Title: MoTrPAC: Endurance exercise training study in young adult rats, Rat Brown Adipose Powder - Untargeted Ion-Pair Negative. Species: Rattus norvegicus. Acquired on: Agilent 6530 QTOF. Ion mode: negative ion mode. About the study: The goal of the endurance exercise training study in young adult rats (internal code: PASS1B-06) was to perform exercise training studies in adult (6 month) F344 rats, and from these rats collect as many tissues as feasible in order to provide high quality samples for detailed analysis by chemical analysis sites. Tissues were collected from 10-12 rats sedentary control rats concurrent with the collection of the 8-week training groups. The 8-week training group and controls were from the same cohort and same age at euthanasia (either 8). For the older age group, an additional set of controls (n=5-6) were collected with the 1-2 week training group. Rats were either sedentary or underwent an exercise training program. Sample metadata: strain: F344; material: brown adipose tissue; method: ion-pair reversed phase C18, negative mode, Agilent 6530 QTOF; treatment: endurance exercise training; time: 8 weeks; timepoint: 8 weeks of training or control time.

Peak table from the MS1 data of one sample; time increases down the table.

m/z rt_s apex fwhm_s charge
503.046 76 3.6e3 4 -
459.140 76 3.2e3 4 -
591.091 76 2.8e3 4 -
432.130 76 2.5e3 5 -
771.063 76 2.2e3 4 -
741.144 77 1.1e4 4 -
616.130 77 9.9e3 4 -
299.104 77 5.7e3 5 -
394.105 77 3.0e3 5 -
873.225 77 3.0e3 4 -
622.185 78 5.4e3 3 -
304.071 78 4.5e3 8 -
1140.260 78 4.2e3 4 -
466.124 79 1.0e4 6 1
768.259 79 9.2e3 3 -
118.052 79 4.7e3 7 -
286.061 79 4.1e3 11 -
644.248 79 2.3e3 3 -
708.222 80 1.2e4 3 -
387.165 80 1.1e4 5 -
261.133 80 1.1e4 4 -
642.231 80 1.0e4 4 -
310.126 80 8.7e3 6 -
174.089 80 5.4e3 5 -
271.005 80 5.3e3 9 -
669.207 80 3.5e3 4 -
131.083 80 3.1e3 6 -
628.176 80 2.8e3 3 -
89.025 80 2.4e3 16 -
1095.380 80 2.2e3 5 -
396.120 81 6.7e3 4 -
845.343 81 5.6e3 4 -
1045.008 81 5.2e3 5 1
366.108 81 5.1e3 4 -
334.082 81 4.8e3 5 -
277.059 81 4.7e3 4 -
426.132 81 4.4e3 5 -
157.037 81 3.9e3 5 -
345.099 81 3.2e3 4 -
189.089 81 2.5e3 4 -
283.114 82 5.7e3 5 -
472.179 82 3.3e3 4 -
360.154 82 2.7e3 4 -
478.111 82 2.6e3 5 -
347.112 82 2.3e3 5 -
59.015 83 8.5e3 13 -
98.008 83 6.8e3 4 -
114.057 83 6.0e3 4 -
169.008 83 3.9e3 4 -
271.105 83 3.6e3 6 -
139.985 83 3.3e3 5 -
173.093 84 1.2e4 4 -
683.236 84 4.2e3 4 -
280.140 84 3.6e3 5 -
468.146 84 3.0e3 4 -
637.211 84 2.8e3 5 -
552.167 85 1.0e4 4 -
168.043 85 9.2e3 15 -
307.074 85 5.8e3 7 -
506.144 85 4.9e3 5 -
735.231 85 3.2e3 4 -
245.079 85 3.1e3 5 -
333.120 85 2.7e3 6 -
557.163 85 2.7e3 4 -
425.146 85 2.2e3 13 -
605.116 86 1.0e4 5 -
299.138 86 8.7e3 8 -
173.009 86 8.4e3 11 -
314.028 86 7.5e3 13 -
627.097 86 5.9e3 15 1
647.164 86 5.4e3 5 -
788.182 86 5.3e3 6 -
383.098 86 4.9e3 4 -
359.158 86 4.8e3 4 -
448.093 86 4.6e3 8 -
406.149 86 3.9e3 5 -
430.091 86 3.5e3 5 -
211.002 86 3.4e3 5 -
103.041 86 3.2e3 5 -
214.181 86 3.1e3 9 -
474.140 86 3.1e3 4 -
281.125 86 2.9e3 5 -
346.056 86 2.8e3 13 -
352.020 86 2.7e3 6 -
384.088 86 2.4e3 5 -
971.247 86 2.4e3 6 -
96.970 86 2.3e3 5 -
408.146 86 2.3e3 6 -
255.132 87 6.9e3 6 -
349.092 87 4.6e3 8 -
768.115 87 4.6e3 15 1
121.089 87 4.5e3 7 -
99.010 87 3.9e3 11 -
129.020 87 3.8e3 9 -
112.989 87 3.8e3 10 -
287.008 87 3.3e3 23 -
367.102 87 3.1e3 9 -
313.010 87 2.9e3 11 -
418.136 87 2.9e3 7 -
332.040 87 2.8e3 12 -
982.992 87 2.5e3 16 -
452.072 87 2.5e3 7 -
431.097 87 2.3e3 8 -
413.126 87 2.3e3 8 -
295.047 87 2.3e3 9 -
615.083 87 2.3e3 8 -
279.073 88 1.0e4 10 1
343.162 88 4.6e3 4 -
226.084 88 4.3e3 5 -
331.119 88 3.9e3 8 -
355.059 88 3.3e3 10 -
351.092 88 3.3e3 6 -
412.119 88 3.0e3 8 -
239.115 88 2.9e3 19 -
436.058 88 2.8e3 11 -
361.078 88 2.4e3 8 -
232.013 88 2.2e3 12 -
442.074 88 2.2e3 10 -
198.075 89 5.2e3 11 -
296.135 89 4.4e3 9 -
292.034 89 4.2e3 11 -
611.143 89 3.4e3 8 -
356.067 89 2.7e3 9 -
142.999 90 4.3e3 13 -
431.093 90 2.4e3 9 -
274.061 91 5.0e3 9 -
486.079 91 3.9e3 15 -
669.145 91 2.6e3 13 -
395.014 91 2.4e3 8 -
222.015 92 4.8e3 19 -
320.075 93 4.5e3 18 -
810.163 94 3.5e3 13 -
951.181 95 3.1e3 12 -
790.097 95 2.7e3 13 -
1092.200 95 2.3e3 9 -
947.088 95 2.3e3 15 1
643.069 96 3.2e3 14 -
909.135 96 3.2e3 16 -
925.106 96 2.9e3 9 -
784.088 96 2.7e3 15 -
931.116 96 2.4e3 16 -
274.021 96 2.3e3 13 -
806.070 96 2.2e3 14 -
239.938 97 5.0e3 8 -
318.987 97 3.3e3 16 -
379.000 97 3.2e3 13 1
887.154 97 3.0e3 8 -
1028.171 97 2.5e3 9 -
1050.154 97 2.3e3 15 -
444.032 98 9.4e3 10 -
466.014 98 4.1e3 10 -
585.050 98 3.4e3 10 -
607.032 98 3.3e3 9 -
623.002 98 2.8e3 9 -
601.020 98 2.8e3 11 -
474.139 98 2.8e3 7 -
704.088 98 2.6e3 6 -
889.071 98 2.4e3 7 -
845.108 98 2.4e3 7 -
477.972 98 2.3e3 18 -
905.039 98 2.3e3 6 1
867.089 98 2.3e3 6 -
460.003 99 4.6e3 17 1
748.051 99 2.8e3 7 -
255.953 99 2.7e3 18 -
786.004 99 2.3e3 8 -
742.039 99 2.2e3 12 -
383.098 100 6.5e3 6 -
298.001 100 2.9e3 18 -
764.021 100 2.9e3 9 -
385.015 100 2.4e3 13 -
481.987 100 2.2e3 17 -
319.983 101 6.2e3 12 -
337.956 101 3.1e3 8 -
333.121 101 2.4e3 10 -
352.021 101 2.4e3 11 -
401.986 102 3.1e3 30 -
308.965 102 2.5e3 8 -
243.063 103 4.7e3 7 -
351.013 103 2.2e3 6 -
269.010 104 2.6e3 10 -
245.031 104 2.5e3 7 -
286.982 104 2.5e3 11 -
193.023 105 3.0e3 8 -
358.040 105 2.4e3 5 -
282.053 106 4.2e3 6 -
401.080 106 2.9e3 8 -
491.019 106 2.5e3 10 -
311.046 107 5.9e3 8 -
211.002 107 3.2e3 13 -
476.059 107 2.4e3 10 -
488.012 108 5.3e3 10 1
406.009 108 5.2e3 10 -
413.036 108 4.0e3 7 -
263.986 108 3.0e3 10 -
566.095 108 2.7e3 5 -
577.041 108 2.5e3 7 -
375.134 109 1.2e4 8 1
328.107 109 1.1e4 8 -
477.066 109 6.6e3 8 -
